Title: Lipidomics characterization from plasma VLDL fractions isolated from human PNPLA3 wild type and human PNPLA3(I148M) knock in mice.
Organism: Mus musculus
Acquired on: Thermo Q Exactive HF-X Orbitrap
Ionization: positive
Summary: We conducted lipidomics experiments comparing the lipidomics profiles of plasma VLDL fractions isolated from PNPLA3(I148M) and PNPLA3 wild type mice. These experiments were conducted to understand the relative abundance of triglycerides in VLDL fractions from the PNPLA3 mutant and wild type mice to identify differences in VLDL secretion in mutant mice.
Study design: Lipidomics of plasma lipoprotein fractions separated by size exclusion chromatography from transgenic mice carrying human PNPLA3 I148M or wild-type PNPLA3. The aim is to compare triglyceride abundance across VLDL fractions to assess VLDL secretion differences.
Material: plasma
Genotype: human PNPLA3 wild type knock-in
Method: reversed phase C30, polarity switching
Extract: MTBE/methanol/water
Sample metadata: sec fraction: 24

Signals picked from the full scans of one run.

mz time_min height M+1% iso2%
327.1773 12.37 2.0e5 - -
309.2278 12.37 1.7e5 - -
244.1403 12.37 1.7e5 - -
392.2878 12.37 1.6e5 - -
802.6293 12.37 1.6e5 - -
222.1347 12.37 1.5e5 - -
395.3509 12.38 4.8e5 - -
285.1307 12.38 4.2e5 - -
299.1824 12.38 4.2e5 - -
556.5300 12.38 3.8e5 - -
786.5246 12.38 3.6e5 54 -
659.6027 12.38 2.6e5 - -
339.1772 12.38 2.5e5 - -
210.1794 12.38 2.4e5 - -
263.1249 12.38 2.4e5 - -
315.1222 12.38 2.4e5 - -
235.1301 12.38 2.2e5 - -
780.5121 12.38 2.1e5 - -
221.1759 12.38 2.1e5 - -
265.1270 12.38 2.0e5 - -
313.1979 12.38 1.9e5 - -
301.1617 12.38 1.9e5 - -
257.1605 12.38 1.7e5 - -
228.1456 12.38 1.4e5 - -
477.4781 12.40 3.8e5 - -
411.3510 12.40 2.8e5 - -
276.1065 12.40 2.3e5 - -
241.0695 12.40 2.3e5 - -
235.1550 12.40 2.2e5 - -
311.1825 12.40 1.8e5 - -
274.2011 12.40 1.6e5 - -
214.1298 12.41 2.5e5 - -
331.1122 12.41 2.4e5 - -
343.1539 12.41 2.1e5 - -
288.9217 12.41 1.9e5 - -
227.1002 12.41 1.6e5 - -
445.3676 12.43 3.2e5 - -
551.2410 12.43 1.9e5 - -
437.3605 12.43 1.5e5 - -
613.1828 12.43 1.5e5 - -
268.1759 12.43 1.4e5 - -
760.6704 12.44 4.2e5 - -
251.1864 12.44 3.0e5 - -
255.1064 12.44 1.8e5 - -
420.3316 12.44 1.4e5 - -
254.1245 12.46 2.2e5 - -
338.1077 12.46 2.0e5 - -
226.9514 12.46 2.0e5 - -
265.0033 12.46 1.7e5 - -
219.1450 12.46 1.4e5 - -
328.2537 12.47 2.4e5 - -
250.1775 12.49 5.0e5 - -
705.6377 12.49 3.9e5 - -
213.0867 12.49 2.2e5 - -
786.5043 12.49 2.1e5 - -
252.1448 12.49 1.6e5 - -
786.6843 12.50 3.1e5 - -
443.1829 12.50 2.5e5 - -
281.1720 12.50 2.2e5 - -
341.2660 12.50 2.0e5 - -
601.4714 12.50 1.4e5 - -
255.0748 12.50 1.3e5 - -
341.1930 12.52 2.6e5 - -
253.2022 12.52 2.3e5 - -
257.1721 12.52 1.7e5 - -
283.2128 12.52 1.3e5 - -
265.1657 12.53 1.7e5 - -
497.4244 12.53 1.7e5 - -
255.2179 12.53 1.4e5 - -
239.0801 12.53 1.4e5 - -
430.3799 12.55 4.4e5 - -
858.5978 12.55 4.1e5 58 -
659.5130 12.55 2.5e5 - -
388.2541 12.55 2.0e5 - -
325.1980 12.55 1.9e5 - -
225.0653 12.55 1.8e5 - -
252.1809 12.55 1.7e5 - -
290.2335 12.55 1.6e5 - -
432.2802 12.55 1.4e5 - -
801.5429 12.56 4.7e5 37 -
872.5383 12.56 3.8e5 51 -
782.9890 12.56 3.0e5 - -
498.4002 12.56 2.7e5 - -
920.6081 12.56 2.3e5 - -
866.5212 12.56 2.2e5 - -
215.0790 12.56 2.1e5 - -
350.2981 12.56 2.1e5 - -
567.4921 12.56 1.8e5 - -
585.4766 12.56 1.7e5 - -
409.2547 12.56 1.7e5 - -
542.4269 12.56 1.5e5 - -
266.1963 12.56 1.4e5 - -
410.7616 12.58 6.4e5 66 -
820.5250 12.58 4.4e5 46 -
229.1658 12.58 2.6e5 - -
243.1092 12.58 2.1e5 - -
393.3329 12.58 2.0e5 - -
790.5851 12.58 1.7e5 - -
240.1527 12.58 1.6e5 - -
370.3316 12.58 1.3e5 - -
805.0525 12.59 4.3e5 - -
826.6066 12.59 3.3e5 - -
782.9554 12.59 2.2e5 - -
257.1606 12.59 1.9e5 - -
685.6593 12.59 1.9e5 - -
685.5897 12.59 1.8e5 - -
262.2375 12.59 1.3e5 - -
700.5721 12.61 2.7e5 68 -
469.3932 12.61 1.9e5 - -
246.2425 12.61 1.5e5 - -
867.5258 12.61 1.4e5 - -
363.3103 12.62 1.8e5 - -
281.1603 12.62 1.4e5 - -
680.5780 12.64 3.2e5 - -
940.5265 12.64 2.2e5 86 -
751.6330 12.64 2.0e5 - -
415.3028 12.64 1.5e5 - -
679.6354 12.65 1.9e5 - -
211.0926 12.65 1.6e5 - -
202.3929 12.65 1.6e5 - -
202.3981 12.65 1.5e5 - -
233.1534 12.65 1.4e5 - -
437.3603 12.65 1.3e5 - -
339.3452 12.67 1.7e5 - -
659.6039 12.67 1.5e5 - -
323.2189 12.67 1.5e5 - -
265.2386 12.67 1.4e5 - -
202.1422 12.68 2.7e5 - -
223.1917 12.68 2.6e5 - -
213.1097 12.68 2.1e5 - -
283.1873 12.68 1.8e5 - -
255.1814 12.70 2.4e5 - -
229.1545 12.70 2.0e5 - -
279.0931 12.70 2.0e5 - -
202.1379 12.70 1.9e5 - -
313.1980 12.70 1.7e5 - -
237.1338 12.70 1.6e5 - -
272.1548 12.70 1.6e5 - -
341.2660 12.70 1.4e5 - -
268.1395 12.70 1.4e5 - -
287.1464 12.70 1.3e5 - -
722.5896 12.71 3.4e5 - -
344.1758 12.71 1.8e5 - -
269.1605 12.71 1.7e5 - -
311.1824 12.71 1.6e5 - -
323.1823 12.71 1.5e5 - -
223.1186 12.73 2.2e5 - -
785.6871 12.73 2.1e5 - -
243.1563 12.73 1.9e5 - -
232.1121 12.73 1.8e5 - -
310.2349 12.73 1.7e5 - -
267.2177 12.73 1.7e5 - -
323.1452 12.73 1.5e5 - -
297.1218 12.74 2.2e5 - -
409.3121 12.74 2.0e5 - -
703.5406 12.74 2.0e5 - -
242.0347 12.74 1.7e5 - -
345.1878 12.74 1.3e5 - -
656.5241 12.76 2.2e5 - -
381.1492 12.76 2.1e5 - -
453.3252 12.76 2.0e5 - -
512.3014 12.76 1.6e5 - -
791.6903 12.77 2.4e5 - -
265.2020 12.77 1.5e5 - -
802.6062 12.78 6.2e5 - -
651.5664 12.78 3.9e5 - -
1159.3300 12.80 4.6e5 96 -
466.4046 12.80 3.4e5 - -
761.6872 12.80 3.3e5 - -
777.5417 12.81 6.0e5 - -
842.5220 12.83 5.8e5 - -
1149.3430 12.83 5.3e5 - -
758.1751 12.83 4.7e5 49 -
916.5272 12.83 4.3e5 - -
224.9125 12.83 3.6e5 - -
803.6094 12.83 3.2e5 - -
896.6080 12.83 3.2e5 83 -
457.2924 12.83 2.9e5 - -
1148.3402 12.83 2.8e5 - -
203.1503 12.83 1.6e5 - -
1159.8332 12.84 6.5e5 - -
758.9410 12.84 3.6e5 - -
652.5687 12.84 2.2e5 - -
793.5610 12.84 2.0e5 - -
301.4899 12.84 1.8e5 - -
398.7617 12.86 6.8e5 50 -
778.0450 12.86 6.1e5 50 -
683.6567 12.86 5.1e5 - -
875.7564 12.86 2.8e5 - -
260.1352 12.87 1.8e5 - -
392.3133 12.89 2.3e5 - -
301.1619 12.89 2.0e5 - -
794.5642 12.89 1.9e5 - -
384.3472 12.89 1.4e5 - -
680.5770 12.90 2.5e5 - -
753.7213 12.90 1.9e5 - -
276.1067 12.90 1.7e5 - -
791.6909 12.90 1.7e5 - -
266.1724 12.90 1.5e5 - -
513.4198 12.90 1.4e5 - -
